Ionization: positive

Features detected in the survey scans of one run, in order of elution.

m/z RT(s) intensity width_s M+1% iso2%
474.969 185 1.0e2 3 - -
536.125 185 9.7e1 3 - -
477.974 185 8.8e1 3 - -
313.923 185 4.7e1 4 - -
196.044 185 4.5e1 5 - -
114.036 185 4.8e1 4 - -
160.077 185 4.5e1 4 - -
460.004 185 3.7e1 3 - -
538.181 186 4.9e1 4 - -
130.966 189 7.0e1 19 - -
250.142 190 4.8e1 3 - -
113.962 191 1.4e2 63 - -
378.195 191 3.9e1 2 - -
413.136 193 1.2e2 3 - -
173.021 193 5.6e1 3 - -
422.099 194 7.1e1 3 - -
128.949 194 6.5e1 38 - -
206.099 194 6.4e1 2 - -
146.059 195 5.5e1 3 - -
195.064 196 4.4e1 4 - -
131.047 196 1.1e2 3 - -
381.089 196 4.2e1 4 - -
307.166 197 1.2e2 4 - -
186.955 197 5.5e1 30 - -
130.006 197 5.2e1 9 - -
158.000 198 9.2e1 25 - -
128.951 199 6.3e1 4 - -
548.028 200 1.4e2 4 26 28
467.066 200 9.0e1 4 - -
179.109 200 6.1e1 3 - -
623.169 201 9.5e1 3 - -
909.261 201 9.2e1 4 - -
189.048 201 5.2e1 5 - -
872.078 201 4.6e1 3 74 -
174.036 201 3.9e1 4 - -
336.109 201 1.2e2 3 - -
449.062 201 1.1e2 4 - -
239.047 201 9.9e1 3 - -
1265.216 201 9.4e1 2 66 -
368.098 201 8.5e1 3 - -
950.030 201 8.3e1 3 - -
1310.277 201 6.9e1 2 - -
259.118 201 6.7e1 4 - -
367.090 201 6.3e1 6 - -
998.092 201 5.3e1 2 - -
407.058 201 5.2e1 4 - -
543.206 201 5.1e1 3 - -
352.089 201 5.1e1 3 - -
351.097 201 5.0e1 4 - -
138.125 201 4.9e1 3 - -
735.198 201 4.6e1 3 - -
820.149 201 4.4e1 2 - -
872.087 201 4.1e1 4 84 -
737.206 202 1.3e2 3 - -
203.127 202 1.0e2 4 - -
393.068 202 7.0e1 4 29 -
665.033 202 4.9e1 3 - -
501.984 202 4.2e1 5 - -
411.081 205 1.0e2 3 - -
208.065 205 9.1e1 3 - -
139.036 205 6.7e1 4 - -
409.103 205 5.6e1 3 - -
226.078 206 4.9e1 2 - -
125.021 206 4.9e1 3 - -
193.084 207 4.3e1 4 - -
130.008 207 4.2e1 7 - -
903.267 208 1.0e2 3 50 -
120.043 209 3.9e1 3 - -
269.099 210 7.1e1 3 - -
310.144 210 6.7e1 3 - -
484.066 210 4.5e1 3 - -
111.019 211 4.0e1 7 - -
457.105 211 1.1e2 5 19 -
387.192 212 6.4e1 3 - -
186.954 212 5.9e1 11 - -
351.099 212 3.8e1 2 - -
757.207 213 1.2e2 3 48 -
130.965 215 7.6e1 21 - -
327.198 216 6.7e1 3 - -
611.155 216 6.5e1 5 - -
539.125 217 9.2e1 2 - -
457.110 217 4.6e1 6 - -
277.159 217 1.4e2 2 16 -
141.958 218 8.3e1 22 - -
111.018 218 4.6e1 11 - -
186.955 219 5.8e1 16 - -
102.013 221 4.1e1 25 - -
130.157 222 5.4e1 3 - -
128.951 223 6.5e1 27 - -
353.129 223 1.0e2 3 - -
380.071 224 8.3e1 4 - -
410.034 224 7.0e1 4 - -
791.182 224 6.6e1 3 - -
423.130 224 4.3e1 3 - -
422.132 225 1.3e2 3 - -
176.055 225 1.1e2 3 - -
489.990 225 1.0e2 3 - -
836.092 225 7.1e1 2 - -
372.105 225 6.1e1 5 - -
419.104 225 5.1e1 4 - -
